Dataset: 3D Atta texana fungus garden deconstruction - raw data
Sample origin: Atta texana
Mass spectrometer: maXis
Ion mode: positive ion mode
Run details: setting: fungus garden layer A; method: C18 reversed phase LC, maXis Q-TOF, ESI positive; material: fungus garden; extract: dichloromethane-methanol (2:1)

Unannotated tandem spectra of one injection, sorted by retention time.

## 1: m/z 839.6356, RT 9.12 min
strong (>30%): 362.1596 380.1684 436.2316 563.2297 564.2288 619.2943
medium (5-30%): 107.0498 163.1113 316.1545 338.1585

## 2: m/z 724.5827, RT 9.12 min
strong (>30%): 279.1346 335.1971 391.2589 465.3296
medium (5-30%): 353.2041 392.2622 409.2700 521.3958 679.5243 680.5305

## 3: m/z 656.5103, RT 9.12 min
strong (>30%): 239.0564
medium (5-30%): 149.0609 169.0477 193.0508 195.0651 221.0429 240.0573 241.0649 257.0648 295.1228

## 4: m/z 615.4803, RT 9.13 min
strong (>30%): 177.0879 193.1192
medium (5-30%): 178.0895 309.2031 337.2340 469.3479

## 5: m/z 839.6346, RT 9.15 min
strong (>30%): 362.1597 380.1702 436.2347
medium (5-30%): 316.1519 334.1626 360.1428 363.1609 378.1541 381.1744 437.2383

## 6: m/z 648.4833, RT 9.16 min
strong (>30%): 190.1227 286.1435 304.1542 378.2266
medium (5-30%): 245.1151 322.1648 350.1613 360.2172 379.2313 406.2195

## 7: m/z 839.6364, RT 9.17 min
strong (>30%): 362.1603 380.1693
medium (5-30%): 316.1520 320.1479 334.1653 360.1451 363.1650 381.1768 436.2336 839.6387

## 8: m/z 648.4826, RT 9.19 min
strong (>30%): 190.1226 286.1428 287.1499 304.1544 322.1651 378.2271
medium (5-30%): 245.1176 406.2214 434.2921 648.4838

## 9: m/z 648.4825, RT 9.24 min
strong (>30%): 190.1230 286.1437 304.1534 322.1638
medium (5-30%): 245.1175 287.1460 350.1604 378.2272 490.3492 648.4730

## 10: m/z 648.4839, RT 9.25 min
strong (>30%): 190.1224 229.0709 245.1185 286.1441 304.1543 322.1611 378.2271
medium (5-30%): 287.1483 350.1588 490.3466

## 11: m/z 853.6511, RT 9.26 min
strong (>30%): 334.1653 352.1750
medium (5-30%): 288.1596 306.1687 332.1477 335.1681 350.1617 353.1802 464.2991 853.6487

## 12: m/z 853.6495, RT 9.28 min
strong (>30%): 334.1646 352.1752
medium (5-30%): 288.1569 295.1179 306.1703 332.1501 335.1677 350.1587 353.1791 853.6494

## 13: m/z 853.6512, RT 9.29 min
strong (>30%): 334.1655 352.1737
medium (5-30%): 260.1660 288.1587 306.1705 316.1555 335.1668 350.1585 353.1772 853.6565

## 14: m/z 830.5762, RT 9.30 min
strong (>30%): 830.5730
medium (5-30%): 306.1686 334.1655 352.1735 658.4337 770.5504 771.5555 828.5667
weak (<5%): 335.1674 718.4576

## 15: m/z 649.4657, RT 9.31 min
strong (>30%): 213.0757 649.4659
medium (5-30%): 294.1328 304.1558 535.3269 537.3373 538.3432 589.4435 647.4508
weak (<5%): 195.0681

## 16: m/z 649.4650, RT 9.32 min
strong (>30%): 213.0755 647.4501 649.4653
medium (5-30%): 214.0781 425.2094 477.3189 535.3242 537.3376 589.4430 590.4516

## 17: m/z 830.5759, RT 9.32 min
strong (>30%): 830.5742
medium (5-30%): 288.1628 334.1653 352.1752 770.5503 771.5670 828.5537
weak (<5%): 260.1632 316.1546 332.1492

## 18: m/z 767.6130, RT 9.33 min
strong (>30%): 308.1484 382.2224 666.5287
medium (5-30%): 195.0022 251.0914 306.1369 309.1539 313.2733 424.2671 554.4061

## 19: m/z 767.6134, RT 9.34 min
strong (>30%): 308.1494
medium (5-30%): 262.1436 290.1411 306.1355 309.1538 326.1624 382.2250 424.2698 666.5320 767.6077

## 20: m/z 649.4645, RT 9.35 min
strong (>30%): 213.0763 647.4478 649.4648
medium (5-30%): 305.1711 423.2021 477.3189 535.3275 537.3396 589.4441 590.4430

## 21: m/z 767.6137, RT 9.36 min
strong (>30%): 308.1485
medium (5-30%): 195.0021 244.1323 262.1439 280.1539 288.1250 290.1388 309.1516 326.1577 767.6142

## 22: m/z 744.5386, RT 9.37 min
strong (>30%): 744.5359
medium (5-30%): 244.1323 262.1429 308.1490 572.3921 632.4164 684.5169 685.5182 742.5225
weak (<5%): 234.1469

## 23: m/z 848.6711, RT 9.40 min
strong (>30%): 389.2066
medium (5-30%): 317.2213 345.2212 355.0677 361.2051 390.2081 407.2122 429.0902 519.3372 848.6608

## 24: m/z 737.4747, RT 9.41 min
strong (>30%): 737.4758
medium (5-30%): 262.1454 290.1354 308.1492 309.1532 575.4260
weak (<5%): 216.1383 244.1327 280.1560 288.1230

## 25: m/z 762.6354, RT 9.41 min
strong (>30%): 306.1363 308.1473 345.1791
medium (5-30%): 177.0870 194.9996 273.1990 317.1834 324.1341 346.1867 363.1836

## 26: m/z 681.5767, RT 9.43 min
strong (>30%): 262.1082 264.1233 280.1177 282.1345
medium (5-30%): 192.1380 220.0965 225.0758 234.1156 265.1258 282.2814

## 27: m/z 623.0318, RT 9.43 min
strong (>30%): 477.9895 540.0069 623.0352
medium (5-30%): 331.9554 393.9692 415.9727 455.9843 475.9950 541.0109 558.0156

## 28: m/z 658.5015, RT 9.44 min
strong (>30%): 656.4874 658.5049
medium (5-30%): 432.2377 434.2516 544.3586 545.3618 546.3766 547.3806
weak (<5%): 416.2403 435.2565

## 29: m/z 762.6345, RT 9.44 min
strong (>30%): 345.1793
medium (5-30%): 177.0877 195.0038 271.1844 306.1339 308.1517 317.1880 346.1839 363.1926 762.6416

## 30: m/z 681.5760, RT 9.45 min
strong (>30%): 262.1079 264.1223 282.1326
medium (5-30%): 190.1226 192.1394 220.0954 236.1297 265.1274 280.1191 283.1360

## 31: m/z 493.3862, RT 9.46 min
strong (>30%): 269.1372 381.2622 493.3859
medium (5-30%): 382.2665
weak (<5%): 223.1257 251.1353

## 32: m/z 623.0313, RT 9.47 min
strong (>30%): 477.9891 540.0063 623.0314
medium (5-30%): 393.9695 413.9799 415.9718 455.9864 475.9960 541.0112 558.0173

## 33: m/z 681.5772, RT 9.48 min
strong (>30%): 264.1224 282.1326
medium (5-30%): 163.1102 190.1218 192.1382 236.1266 254.1364 265.1253
weak (<5%): 283.1367

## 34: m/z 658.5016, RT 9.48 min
strong (>30%): 658.4999
medium (5-30%): 434.2498 546.3760 547.3785
weak (<5%): 225.0769 322.1267 416.2403 435.2562 544.3531 656.4839

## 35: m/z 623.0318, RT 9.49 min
strong (>30%): 477.9887 540.0052 623.0302
medium (5-30%): 393.9665 413.9736 415.9731 455.9871 475.9956 541.0086 558.0165

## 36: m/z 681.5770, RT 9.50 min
strong (>30%): 192.1387 264.1226 282.1326
medium (5-30%): 190.1236 218.1181 225.0735 236.1284 262.1046 265.1266 283.1361

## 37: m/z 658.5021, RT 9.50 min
strong (>30%): 546.3768 658.4993
medium (5-30%): 225.0762 227.0927 434.2483 544.3629 547.3739 656.4854
weak (<5%): 416.2449 489.3244

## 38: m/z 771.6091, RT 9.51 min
strong (>30%): 228.0870 554.4032 666.5278
medium (5-30%): 182.0807 340.2094 382.2296 424.2672 442.2808 555.4049 667.5291

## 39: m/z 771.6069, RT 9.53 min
strong (>30%): 182.0806 228.0876 554.4014 666.5266 667.5330
medium (5-30%): 200.0900 210.0739 211.0626 290.2809 340.2119

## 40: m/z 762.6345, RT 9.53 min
strong (>30%): 273.1942 345.1806
medium (5-30%): 189.1216 306.1346 317.1864 335.1951 346.1819 363.1884 573.4760 762.6364

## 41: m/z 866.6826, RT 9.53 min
strong (>30%): 305.1464 323.1598 417.2719 435.2856 436.2900 547.4106 565.4163 607.4316 761.5984
medium (5-30%): 477.2985

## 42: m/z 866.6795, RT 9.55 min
strong (>30%): 277.1561 305.1478 323.1606 435.2857 547.4144 565.4231 607.4296 649.4778 761.6042
medium (5-30%): 608.4294

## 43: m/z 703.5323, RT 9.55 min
strong (>30%): 177.0878 265.1767 337.2346
medium (5-30%): 178.0895 193.1188 338.2378 353.2621 425.3250
weak (<5%): 194.1193 497.3822

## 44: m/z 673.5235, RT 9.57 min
strong (>30%): 177.0881
medium (5-30%): 165.0916 178.0902 193.1192 265.1761 337.2342 338.2393 497.3820
weak (<5%): 181.1224

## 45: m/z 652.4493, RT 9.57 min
strong (>30%): 439.2054 495.2670 496.2704 551.3287 607.3873
medium (5-30%): 383.1410 440.2076 552.3384 608.3957 649.4916

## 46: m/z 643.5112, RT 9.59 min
strong (>30%): 177.0887 193.1199 337.2342
medium (5-30%): 178.0903 338.2392 497.3806
weak (<5%): 194.1228

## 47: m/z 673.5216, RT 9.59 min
strong (>30%): 177.0885 337.2371
medium (5-30%): 178.0915 193.1201 265.1776 338.2411 497.3825
weak (<5%): 266.1817

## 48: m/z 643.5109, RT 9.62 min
strong (>30%): 177.0883 193.1194 337.2346
medium (5-30%): 178.0928 194.1231 338.2369 497.3836
weak (<5%): 209.1494

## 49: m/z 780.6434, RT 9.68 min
strong (>30%): 391.2585 521.3949
medium (5-30%): 279.1353 392.2622 409.2697 522.3989 523.4114 651.5396 735.5920 736.5887

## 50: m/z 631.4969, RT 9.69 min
strong (>30%): 474.3122 530.3757
medium (5-30%): 418.2507 419.2520 475.3176 531.3782 532.3754 586.4377 587.4404
weak (<5%): 362.1860

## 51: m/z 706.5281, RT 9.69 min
strong (>30%): 594.4057 706.5291
medium (5-30%): 260.1353 316.1924 362.1941 363.1992 474.3207 492.3349 550.4175 595.3987

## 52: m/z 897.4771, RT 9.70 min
strong (>30%): 163.1155 362.1608 380.1720 539.2438 540.2460 563.2308 619.2902
medium (5-30%): 334.1659 415.1751 675.3477

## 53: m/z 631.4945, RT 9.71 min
strong (>30%): 474.3135 530.3742
medium (5-30%): 418.2528 419.2513 475.3160 476.3177 531.3780 586.4392 587.4489
weak (<5%): 362.1860

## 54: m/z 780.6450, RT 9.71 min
strong (>30%): 391.2601 392.2632 521.3961
medium (5-30%): 251.1383 279.1355 297.1425 363.2687 409.2733 651.5340 735.5826

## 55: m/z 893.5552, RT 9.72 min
strong (>30%): 539.2424 540.2441
medium (5-30%): 362.1573 380.1747 541.2446 615.2582 616.2587 893.5549
weak (<5%): 583.2277

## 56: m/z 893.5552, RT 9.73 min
strong (>30%): 539.2420 540.2452
medium (5-30%): 362.1578 541.2470 615.2568 616.2617 893.5582
weak (<5%): 380.1713

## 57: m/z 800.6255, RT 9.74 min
strong (>30%): 267.0878 285.0989
medium (5-30%): 221.0808 239.0966 249.0758 265.0667 283.0796 286.0990 339.1445 341.1540

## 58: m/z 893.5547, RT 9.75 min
strong (>30%): 539.2435 540.2482
medium (5-30%): 362.1583 380.1726 541.2495 615.2625 616.2640 893.5647

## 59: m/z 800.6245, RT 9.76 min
strong (>30%): 265.0698 267.0862 285.0935 410.2535
medium (5-30%): 221.0838 268.0887 279.0845 283.0841 284.0870 339.1420

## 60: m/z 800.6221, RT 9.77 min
strong (>30%): 221.0796 249.0735 265.0713 267.0866 285.0972
medium (5-30%): 193.0863 247.0559 283.0797 341.1634 350.1972
